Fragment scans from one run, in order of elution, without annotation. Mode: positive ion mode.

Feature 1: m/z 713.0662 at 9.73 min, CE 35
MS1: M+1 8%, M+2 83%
71.038 ... 17; 73.035 ... 4;
88.064 ... 50; 90.061 ... 15;
105.091 ... 4; 177.044 ... 84;
179.041 ... 100; 181.038 ... 18;
232.044 ... 5; 234.040 ... 4;
283.050 ... 31; 285.047 ... 76;
287.044 ... 43; 289.041 ... 6;
336.053 ... 27; 338.050 ... 77;
340.047 ... 60; 342.045 ... 14

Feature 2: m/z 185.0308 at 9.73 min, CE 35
60.088 ... 10; 68.973 ... 10;
119.988 ... 22; 120.988 ... 59;
137.998 ... 48; 138.999 ... 100;
161.014 ... 14; 162.015 ... 24;
179.950 ... 23

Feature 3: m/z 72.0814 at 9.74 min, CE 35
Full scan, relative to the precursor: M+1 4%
55.055 ... 13; 57.058 ... 4;
72.081 ... 100

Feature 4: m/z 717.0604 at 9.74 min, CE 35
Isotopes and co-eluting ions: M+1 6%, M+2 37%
71.038 ... 17; 73.035 ... 11;
88.064 ... 40; 90.061 ... 24;
177.044 ... 41; 179.040 ... 100;
181.037 ... 58; 183.035 ... 8;
219.115 ... 9; 232.044 ... 6;
283.050 ... 8; 285.047 ... 47;
287.044 ... 77; 289.041 ... 40;
338.050 ... 30; 340.047 ... 87;
342.044 ... 63; 344.041 ... 17

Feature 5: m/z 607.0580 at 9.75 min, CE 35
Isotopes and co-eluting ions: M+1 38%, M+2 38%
88.064 ... 75; 90.061 ... 18;
103.935 ... 16; 177.043 ... 56;
179.041 ... 100; 181.038 ... 40;
215.024 ... 18; 241.300 ... 17;
285.047 ... 86; 287.044 ... 50;
317.835 ... 16; 338.050 ... 68;
340.046 ... 82; 342.044 ... 26;
454.299 ... 21

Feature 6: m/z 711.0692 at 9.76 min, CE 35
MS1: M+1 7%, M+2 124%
71.038 ... 17; 88.064 ... 38;
90.061 ... 7; 177.044 ... 100;
179.041 ... 67; 181.038 ... 6;
230.047 ... 4; 232.043 ... 4;
283.050 ... 50; 285.047 ... 71;
287.044 ... 18; 336.053 ... 49;
338.050 ... 81; 338.073 ... 4;
340.047 ... 28; 391.054 ... 3;
444.057 ... 4

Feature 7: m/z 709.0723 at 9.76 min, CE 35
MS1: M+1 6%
71.038 ... 16; 88.064 ... 33;
90.061 ... 4; 105.091 ... 3;
177.043 ... 100; 179.041 ... 29;
194.070 ... 3; 220.144 ... 5;
230.047 ... 6; 283.050 ... 71;
285.047 ... 43; 336.053 ... 62;
338.050 ... 59

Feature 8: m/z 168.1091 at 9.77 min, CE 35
72.101 ... 12; 76.907 ... 13;
88.058 ... 30; 89.055 ... 14;
102.022 ... 79; 120.033 ... 60;
121.094 ... 20; 121.100 ... 22;
122.012 ... 25; 123.011 ... 13;
143.049 ... 13; 145.028 ... 100;
150.079 ... 22; 150.086 ... 20;
151.083 ... 28; 151.123 ... 12;
163.038 ... 50; 168.109 ... 9

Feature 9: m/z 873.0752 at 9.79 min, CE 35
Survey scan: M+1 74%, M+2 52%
60.918 ... 8; 79.111 ... 8;
97.071 ... 7; 177.043 ... 12;
179.041 ... 17; 213.830 ... 100;
213.843 ... 28; 244.003 ... 8;
285.046 ... 12; 336.054 ... 8;
338.050 ... 14; 340.047 ... 16;
667.613 ... 9; 711.627 ... 10;
835.460 ... 10

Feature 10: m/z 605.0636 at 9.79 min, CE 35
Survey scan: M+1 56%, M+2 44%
52.974 ... 14; 71.038 ... 31;
88.064 ... 58; 90.061 ... 23;
152.931 ... 14; 177.043 ... 100;
179.041 ... 87; 218.975 ... 54;
263.861 ... 14; 283.050 ... 36;
285.046 ... 79; 287.045 ... 34;
331.371 ... 17; 335.765 ... 15;
336.054 ... 16; 338.049 ... 87;
340.047 ... 26; 352.747 ... 17

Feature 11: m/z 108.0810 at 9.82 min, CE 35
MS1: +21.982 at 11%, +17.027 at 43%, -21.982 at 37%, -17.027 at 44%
67.055 ... 2; 98.860 ... 1;
108.081 ... 100

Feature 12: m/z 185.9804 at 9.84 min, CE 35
57.071 ... 9; 63.909 ... 9;
71.073 ... 8; 78.995 ... 10;
98.908 ... 9; 112.110 ... 10;
116.107 ... 24; 121.985 ... 48;
138.055 ... 11; 138.998 ... 9;
139.079 ... 9; 139.996 ... 100;
145.001 ... 16; 163.012 ... 28;
163.039 ... 9

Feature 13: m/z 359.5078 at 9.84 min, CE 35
62.922 ... 67; 66.903 ... 97;
71.904 ... 83; 83.096 ... 65;
144.817 ... 70; 169.209 ... 75;
206.112 ... 88; 227.139 ... 100

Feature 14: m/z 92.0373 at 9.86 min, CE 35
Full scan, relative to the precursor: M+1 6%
52.019 ... 100; 65.027 ... 19;
75.529 ... 10; 80.806 ... 8;
81.650 ... 8; 85.501 ... 8;
92.037 ... 14

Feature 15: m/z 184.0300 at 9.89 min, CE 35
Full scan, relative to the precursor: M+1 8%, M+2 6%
60.951 ... 6; 101.977 ... 4;
119.988 ... 51; 137.998 ... 100;
143.004 ... 11; 161.014 ... 24;
184.030 ... 5

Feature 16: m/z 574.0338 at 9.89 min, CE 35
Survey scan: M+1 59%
67.023 ... 83; 71.802 ... 80;
72.838 ... 92; 73.571 ... 72;
151.236 ... 90; 157.745 ... 80;
180.342 ... 99; 226.894 ... 92;
277.141 ... 100; 309.456 ... 82;
321.641 ... 87; 472.597 ... 87

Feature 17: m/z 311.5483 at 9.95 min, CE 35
221.200 ... 64; 221.212 ... 100;
242.874 ... 37; 250.906 ... 36;
252.075 ... 71; 253.100 ... 34;
280.285 ... 34

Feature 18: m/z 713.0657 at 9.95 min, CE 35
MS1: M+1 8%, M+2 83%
71.038 ... 16; 88.064 ... 40;
90.061 ... 11; 105.091 ... 4;
177.043 ... 70; 179.040 ... 100;
181.037 ... 17; 232.044 ... 6;
283.050 ... 28; 285.047 ... 72;
287.044 ... 42; 289.041 ... 9;
336.053 ... 20; 338.050 ... 83;
340.047 ... 62; 342.045 ... 12;
391.053 ... 4; 393.049 ... 10

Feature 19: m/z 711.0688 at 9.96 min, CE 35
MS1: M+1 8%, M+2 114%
71.038 ... 16; 88.064 ... 38;
90.061 ... 8; 177.043 ... 100;
179.040 ... 62; 181.038 ... 5;
230.047 ... 3; 232.044 ... 6;
283.050 ... 48; 285.047 ... 64;
287.044 ... 16; 336.053 ... 39;
338.050 ... 80; 340.047 ... 22;
391.054 ... 8; 444.055 ... 5

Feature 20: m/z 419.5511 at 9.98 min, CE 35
59.958 ... 50; 61.930 ... 59;
77.055 ... 56; 89.086 ... 52;
91.074 ... 58; 138.828 ... 60;
171.138 ... 85; 177.043 ... 90;
185.813 ... 55; 193.808 ... 55;
207.070 ... 53; 209.066 ... 65;
237.958 ... 53; 251.046 ... 98;
285.046 ... 100

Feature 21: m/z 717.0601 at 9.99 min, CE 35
71.038 ... 17; 73.035 ... 14;
88.064 ... 35; 90.061 ... 25;
177.043 ... 44; 179.041 ... 100;
181.038 ... 68; 183.035 ... 8;
214.827 ... 8; 214.840 ... 22;
283.050 ... 11; 285.047 ... 45;
287.044 ... 78; 289.041 ... 51;
338.050 ... 37; 340.047 ... 83;
342.044 ... 60; 344.041 ... 17

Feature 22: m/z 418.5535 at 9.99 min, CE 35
56.913 ... 35; 147.074 ... 28;
179.041 ... 44; 285.046 ... 38;
301.999 ... 100; 373.780 ... 32

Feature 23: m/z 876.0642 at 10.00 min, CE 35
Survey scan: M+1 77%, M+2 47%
90.061 ... 18; 177.043 ... 53;
179.041 ... 66; 181.037 ... 31;
283.050 ... 17; 285.047 ... 60;
287.043 ... 46; 289.040 ... 18;
338.050 ... 60; 340.047 ... 100;
342.044 ... 39; 393.051 ... 49;
394.051 ... 14; 395.049 ... 15;
420.504 ... 14; 556.051 ... 16;
756.900 ... 14; 848.137 ... 16

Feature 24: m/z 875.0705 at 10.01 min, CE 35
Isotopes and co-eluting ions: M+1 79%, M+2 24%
127.131 ... 14; 177.044 ... 47;
179.041 ... 59; 181.038 ... 19;
283.048 ... 16; 285.047 ... 51;
286.044 ... 15; 287.045 ... 21;
301.975 ... 25; 338.050 ... 52;
340.047 ... 100; 342.044 ... 36;
391.053 ... 17; 393.051 ... 48;
446.053 ... 31; 555.057 ... 24;
585.472 ... 16; 716.237 ... 15

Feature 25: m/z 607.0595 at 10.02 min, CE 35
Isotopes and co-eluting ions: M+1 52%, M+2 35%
71.038 ... 23; 73.035 ... 7;
88.064 ... 53; 90.061 ... 18;
127.899 ... 7; 177.044 ... 72;
179.041 ... 100; 181.038 ... 27;
283.050 ... 16; 285.047 ... 73;
287.044 ... 47; 325.663 ... 8;
336.053 ... 13; 338.049 ... 67;
340.047 ... 67; 342.044 ... 22;
342.973 ... 6; 446.056 ... 7

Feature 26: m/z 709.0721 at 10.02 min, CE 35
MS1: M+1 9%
71.038 ... 13; 88.064 ... 32;
105.090 ... 4; 124.040 ... 4;
177.043 ... 100; 179.040 ... 35;
194.070 ... 4; 230.046 ... 8;
232.043 ... 4; 283.050 ... 72;
285.047 ... 42; 336.053 ... 64;
338.050 ... 56; 391.052 ... 6;
444.058 ... 4

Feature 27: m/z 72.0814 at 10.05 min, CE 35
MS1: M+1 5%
55.055 ... 11; 57.058 ... 4;
72.081 ... 100

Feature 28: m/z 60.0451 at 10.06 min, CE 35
60.045 ... 76; 60.058 ... 34;
60.064 ... 100

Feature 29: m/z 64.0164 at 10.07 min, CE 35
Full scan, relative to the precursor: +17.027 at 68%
51.060 ... 41; 53.177 ... 44;
57.459 ... 45; 62.015 ... 100;
64.019 ... 76

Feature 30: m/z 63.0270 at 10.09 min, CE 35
59.967 ... 2; 61.011 ... 28;
63.027 ... 100

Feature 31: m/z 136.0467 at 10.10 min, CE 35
63.027 ... 85; 64.026 ... 20;
64.030 ... 54; 73.029 ... 97;
74.032 ... 100

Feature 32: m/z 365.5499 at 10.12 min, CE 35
55.013 ... 79; 63.935 ... 78;
80.981 ... 74; 127.150 ... 75;
169.115 ... 90; 177.044 ... 85;
193.134 ... 91; 214.091 ... 83;
287.871 ... 100; 301.975 ... 90

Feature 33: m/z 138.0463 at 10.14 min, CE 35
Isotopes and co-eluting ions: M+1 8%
56.050 ... 6; 58.066 ... 4;
63.027 ... 4; 64.030 ... 4;
65.023 ... 56; 66.026 ... 36;
73.029 ... 44; 74.032 ... 66;
75.033 ... 3; 76.037 ... 4;
91.039 ... 3; 92.043 ... 4;
138.047 ... 100

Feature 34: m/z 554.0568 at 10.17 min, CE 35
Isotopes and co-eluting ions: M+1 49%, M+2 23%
71.038 ... 27; 73.035 ... 11;
88.064 ... 40; 90.061 ... 18;
177.043 ... 63; 179.041 ... 100;
181.038 ... 25; 261.966 ... 11;
262.092 ... 14; 272.162 ... 11;
283.050 ... 14; 285.046 ... 22;
287.043 ... 30; 338.049 ... 32;
340.047 ... 48; 342.044 ... 26;
482.821 ... 11; 546.043 ... 11

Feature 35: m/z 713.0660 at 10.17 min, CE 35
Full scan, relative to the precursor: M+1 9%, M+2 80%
71.038 ... 15; 73.035 ... 7;
88.064 ... 39; 90.061 ... 10;
177.043 ... 90; 179.040 ... 100;
181.037 ... 21; 232.044 ... 8;
283.050 ... 39; 285.047 ... 73;
287.043 ... 42; 289.041 ... 7;
336.053 ... 26; 338.050 ... 85;
340.047 ... 66; 342.044 ... 13;
391.053 ... 5; 393.050 ... 11

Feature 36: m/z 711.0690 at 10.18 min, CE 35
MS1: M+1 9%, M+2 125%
71.038 ... 15; 88.064 ... 42;
90.061 ... 9; 177.043 ... 100;
179.040 ... 61; 181.038 ... 5;
214.831 ... 21; 230.047 ... 7;
232.044 ... 4; 283.050 ... 46;
285.047 ... 56; 287.044 ... 15;
336.053 ... 41; 336.074 ... 3;
338.050 ... 77; 340.047 ... 26;
391.054 ... 8; 393.049 ... 5

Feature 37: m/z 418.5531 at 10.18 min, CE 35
50.034 ... 30; 64.022 ... 45;
73.089 ... 31; 79.020 ... 34;
83.037 ... 32; 88.064 ... 71;
177.043 ... 92; 179.041 ... 100;
256.841 ... 35; 283.050 ... 38;
285.048 ... 51; 316.162 ... 35;
338.050 ... 82

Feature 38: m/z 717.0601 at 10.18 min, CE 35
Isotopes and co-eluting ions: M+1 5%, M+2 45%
71.038 ... 12; 73.035 ... 8;
88.064 ... 39; 90.061 ... 21;
177.044 ... 40; 179.040 ... 100;
181.037 ... 51; 183.035 ... 6;
283.050 ... 7; 285.047 ... 46;
287.044 ... 72; 289.041 ... 31;
291.039 ... 5; 338.050 ... 32;
340.047 ... 79; 342.044 ... 56;
344.040 ... 11; 395.047 ... 8

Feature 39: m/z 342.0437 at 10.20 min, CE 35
70.990 ... 37; 116.959 ... 31;
131.036 ... 35; 179.041 ... 75;
181.038 ... 100; 209.103 ... 29;
271.980 ... 29; 301.972 ... 52

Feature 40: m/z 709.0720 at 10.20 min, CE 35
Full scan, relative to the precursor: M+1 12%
71.038 ... 12; 88.064 ... 28;
105.091 ... 4; 177.043 ... 100;
179.041 ... 33; 230.047 ... 7;
283.050 ... 65; 285.047 ... 42;
336.053 ... 59; 338.050 ... 59;
389.055 ... 4; 391.053 ... 6

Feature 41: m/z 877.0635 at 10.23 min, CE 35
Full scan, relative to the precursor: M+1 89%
177.043 ... 41; 179.040 ... 87;
285.047 ... 70; 287.044 ... 78;
289.039 ... 36; 338.050 ... 72;
340.047 ... 100; 342.044 ... 94;
347.753 ... 31; 364.768 ... 29;
379.866 ... 38; 393.052 ... 39;
394.047 ... 92; 446.052 ... 43;
448.050 ... 30; 554.056 ... 36;
555.057 ... 55; 715.194 ... 30

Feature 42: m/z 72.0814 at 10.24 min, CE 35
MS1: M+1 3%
55.055 ... 10; 56.050 ... 1;
57.058 ... 3; 72.081 ... 100

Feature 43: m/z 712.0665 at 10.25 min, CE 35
71.038 ... 24; 88.064 ... 49;
177.044 ... 94; 178.041 ... 14;
179.041 ... 91; 180.038 ... 13;
181.038 ... 15; 283.050 ... 51;
284.048 ... 13; 285.047 ... 89;
286.042 ... 15; 287.044 ... 32;
336.053 ... 46; 337.048 ... 16;
338.050 ... 100; 339.048 ... 32;
340.047 ... 60; 391.053 ... 18

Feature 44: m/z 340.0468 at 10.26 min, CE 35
58.066 ... 12; 71.038 ... 24;
73.035 ... 10; 78.881 ... 10;
88.064 ... 37; 90.061 ... 16;
100.113 ... 16; 141.002 ... 13;
156.966 ... 10; 177.043 ... 28;
179.040 ... 100; 181.038 ... 32;
221.240 ... 20; 221.252 ... 21;
244.135 ... 48; 296.193 ... 10;
322.112 ... 47; 326.102 ... 12

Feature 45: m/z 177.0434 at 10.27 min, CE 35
53.028 ... 4; 76.929 ... 6;
146.158 ... 4; 149.023 ... 100;
153.976 ... 4; 158.883 ... 4

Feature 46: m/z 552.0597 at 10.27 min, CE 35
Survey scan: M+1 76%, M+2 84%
88.064 ... 43; 90.061 ... 16;
109.103 ... 10; 126.158 ... 12;
177.044 ... 100; 179.041 ... 99;
283.050 ... 15; 285.046 ... 41;
287.044 ... 19; 289.968 ... 11;
336.053 ... 24; 338.050 ... 63;
340.047 ... 37; 437.724 ... 11

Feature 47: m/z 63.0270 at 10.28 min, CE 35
59.967 ... 2; 61.011 ... 28;
63.027 ... 100

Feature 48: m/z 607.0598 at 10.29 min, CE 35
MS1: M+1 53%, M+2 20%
71.038 ... 26; 73.035 ... 8;
88.064 ... 65; 90.061 ... 23;
177.043 ... 98; 179.040 ... 100;
181.038 ... 35; 216.045 ... 21;
216.059 ... 23; 283.050 ... 22;
285.046 ... 72; 287.043 ... 56;
289.040 ... 12; 336.054 ... 13;
338.049 ... 74; 340.047 ... 82;
342.045 ... 28; 379.980 ... 7

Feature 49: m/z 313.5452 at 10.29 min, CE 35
80.948 ... 21; 91.055 ... 100;
132.924 ... 25; 149.023 ... 57;
178.212 ... 22; 239.236 ... 22

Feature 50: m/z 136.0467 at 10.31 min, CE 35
63.027 ... 81; 64.026 ... 18;
64.030 ... 53; 73.029 ... 92;
74.032 ... 100

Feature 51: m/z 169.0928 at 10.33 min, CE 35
74.931 ... 8; 89.055 ... 21;
104.074 ... 39; 105.996 ... 9;
122.085 ... 26; 122.098 ... 11;
124.006 ... 100; 136.064 ... 7;
151.083 ... 40; 151.978 ... 5;
169.093 ... 15

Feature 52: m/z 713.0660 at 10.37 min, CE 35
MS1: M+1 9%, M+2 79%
71.038 ... 16; 88.064 ... 39;
90.061 ... 13; 177.043 ... 77;
179.040 ... 100; 181.037 ... 21;
230.047 ... 6; 232.043 ... 5;
283.050 ... 33; 285.047 ... 76;
287.044 ... 51; 289.041 ... 6;
336.053 ... 26; 338.050 ... 86;
340.047 ... 71; 342.044 ... 11;
391.053 ... 5; 393.050 ... 7

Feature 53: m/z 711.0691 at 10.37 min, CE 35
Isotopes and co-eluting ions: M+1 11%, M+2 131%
71.038 ... 14; 73.035 ... 3;
88.064 ... 35; 105.090 ... 3;
177.043 ... 100; 179.040 ... 56;
181.038 ... 7; 230.047 ... 7;
232.044 ... 3; 283.050 ... 43;
285.047 ... 63; 287.044 ... 16;
336.053 ... 41; 337.050 ... 3;
338.050 ... 76; 340.047 ... 27;
391.053 ... 8; 444.057 ... 6

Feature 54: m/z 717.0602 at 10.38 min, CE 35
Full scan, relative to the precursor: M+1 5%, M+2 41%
71.038 ... 19; 73.035 ... 10;
88.064 ... 39; 90.061 ... 26;
177.043 ... 45; 179.040 ... 100;
181.037 ... 71; 183.035 ... 8;
232.043 ... 7; 234.041 ... 7;
283.050 ... 12; 285.047 ... 53;
287.044 ... 79; 289.041 ... 36;
338.050 ... 34; 340.047 ... 88;
342.044 ... 63; 344.040 ... 14

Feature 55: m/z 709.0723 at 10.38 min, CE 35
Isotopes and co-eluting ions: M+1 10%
71.038 ... 15; 88.064 ... 37;
105.090 ... 3; 177.043 ... 100;
179.040 ... 27; 230.047 ... 7;
283.050 ... 62; 285.047 ... 35;
336.053 ... 60; 338.050 ... 50;
389.056 ... 6; 391.053 ... 4;
444.058 ... 3

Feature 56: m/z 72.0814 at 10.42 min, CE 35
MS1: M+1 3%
55.055 ... 12; 57.058 ... 4;
72.081 ... 100

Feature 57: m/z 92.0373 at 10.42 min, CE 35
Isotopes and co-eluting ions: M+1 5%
52.019 ... 100; 59.060 ... 8;
59.080 ... 8; 61.057 ... 8;
65.027 ... 23; 92.037 ... 18

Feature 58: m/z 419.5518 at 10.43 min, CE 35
88.064 ... 53; 149.024 ... 45;
151.183 ... 44; 177.044 ... 100;
179.040 ... 50; 226.861 ... 49;
285.047 ... 55; 287.044 ... 48;
376.121 ... 43

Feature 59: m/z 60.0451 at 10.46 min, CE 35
60.045 ... 72; 60.058 ... 34;
60.064 ... 100

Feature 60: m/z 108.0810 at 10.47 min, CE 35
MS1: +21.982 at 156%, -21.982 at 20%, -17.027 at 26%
67.055 ... 2; 108.081 ... 100

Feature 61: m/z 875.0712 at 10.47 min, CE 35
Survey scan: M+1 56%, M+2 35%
71.038 ... 27; 177.044 ... 75;
179.040 ... 95; 181.038 ... 28;
285.047 ... 91; 287.044 ... 65;
338.049 ... 100; 339.049 ... 39;
340.047 ... 95; 342.043 ... 40;
391.052 ... 31; 393.051 ... 46;
394.049 ... 26; 395.048 ... 50;
446.054 ... 51; 447.052 ... 35;
553.057 ... 36; 554.057 ... 70

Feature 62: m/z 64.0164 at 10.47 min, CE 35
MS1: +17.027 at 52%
54.763 ... 82; 64.019 ... 100

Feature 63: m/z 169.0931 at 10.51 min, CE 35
75.076 ... 3; 104.074 ... 100;
122.084 ... 65; 124.006 ... 12;
151.083 ... 40; 169.093 ... 46

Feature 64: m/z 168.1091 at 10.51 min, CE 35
89.042 ... 4; 102.022 ... 6;
103.071 ... 100; 103.077 ... 72;
104.074 ... 20; 120.033 ... 5;
121.081 ... 65; 121.088 ... 46;
122.085 ... 12; 145.028 ... 7;
150.079 ... 46; 150.086 ... 27

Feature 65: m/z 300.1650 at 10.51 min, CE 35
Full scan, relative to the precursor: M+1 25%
57.040 ... 29; 91.873 ... 34;
107.142 ... 36; 173.067 ... 29;
219.078 ... 100; 224.239 ... 34;
252.949 ... 35

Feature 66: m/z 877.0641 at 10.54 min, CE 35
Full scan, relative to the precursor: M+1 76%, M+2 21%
77.099 ... 24; 136.954 ... 26;
158.962 ... 30; 177.043 ... 51;
179.040 ... 93; 218.799 ... 100;
223.864 ... 29; 271.832 ... 36;
287.043 ... 37; 306.865 ... 32;
338.049 ... 69; 340.047 ... 70;
342.043 ... 45; 357.402 ... 27;
394.048 ... 42; 395.047 ... 30;
448.050 ... 34; 555.055 ... 47

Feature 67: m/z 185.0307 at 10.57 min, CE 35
50.897 ... 5; 51.962 ... 6;
53.906 ... 7; 116.026 ... 7;
116.107 ... 10; 121.985 ... 47;
138.834 ... 6; 139.996 ... 100;
145.001 ... 15; 163.012 ... 19

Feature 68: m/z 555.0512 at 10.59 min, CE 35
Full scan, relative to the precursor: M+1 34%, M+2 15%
81.069 ... 68; 177.043 ... 77;
179.041 ... 76; 218.897 ... 68;
226.901 ... 100; 287.043 ... 83;
551.714 ... 89; 552.967 ... 65

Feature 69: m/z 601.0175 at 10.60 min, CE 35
56.903 ... 18; 78.973 ... 15;
79.085 ... 14; 88.064 ... 25;
106.949 ... 17; 177.044 ... 69;
217.074 ... 100; 283.050 ... 34;
290.844 ... 16; 301.977 ... 22;
336.053 ... 55; 344.019 ... 16;
350.926 ... 16; 379.826 ... 16;
398.007 ... 18; 444.468 ... 14;
463.177 ... 16

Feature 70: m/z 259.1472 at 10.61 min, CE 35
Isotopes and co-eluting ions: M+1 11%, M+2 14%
128.019 ... 17; 212.958 ... 21;
214.811 ... 100; 214.825 ... 95;
217.159 ... 23

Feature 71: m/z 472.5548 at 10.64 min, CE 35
56.075 ... 84; 65.032 ... 84;
81.012 ... 100; 161.210 ... 90

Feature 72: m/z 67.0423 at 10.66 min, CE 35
50.232 ... 73; 53.057 ... 70;
56.426 ... 66; 64.719 ... 91;
67.042 ... 100

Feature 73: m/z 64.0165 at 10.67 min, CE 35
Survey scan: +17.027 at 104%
61.668 ... 89; 61.882 ... 100

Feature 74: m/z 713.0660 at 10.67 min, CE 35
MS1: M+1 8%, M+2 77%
71.038 ... 19; 88.064 ... 36;
90.061 ... 16; 177.043 ... 96;
179.040 ... 100; 181.037 ... 21;
232.043 ... 5; 283.050 ... 33;
285.047 ... 90; 287.044 ... 53;
289.041 ... 9; 336.053 ... 21;
338.050 ... 88; 340.047 ... 77;
342.044 ... 15; 391.053 ... 6;
393.050 ... 10; 446.053 ... 5

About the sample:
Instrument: Q Exactive
Study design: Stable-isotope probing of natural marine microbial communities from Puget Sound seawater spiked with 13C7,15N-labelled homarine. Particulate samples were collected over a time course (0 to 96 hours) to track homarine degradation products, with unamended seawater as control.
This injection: method: HILIC positive mode DDA; treatment: 13C7,15N-labelled homarine; time: 24 hours; material: marine particulate matter on filter; latitude and longitude as deposited: 48.15 N, 123.01 W; dose: 90 nM; setting: Puget Sound seawater, 8 m depth, summer
Study: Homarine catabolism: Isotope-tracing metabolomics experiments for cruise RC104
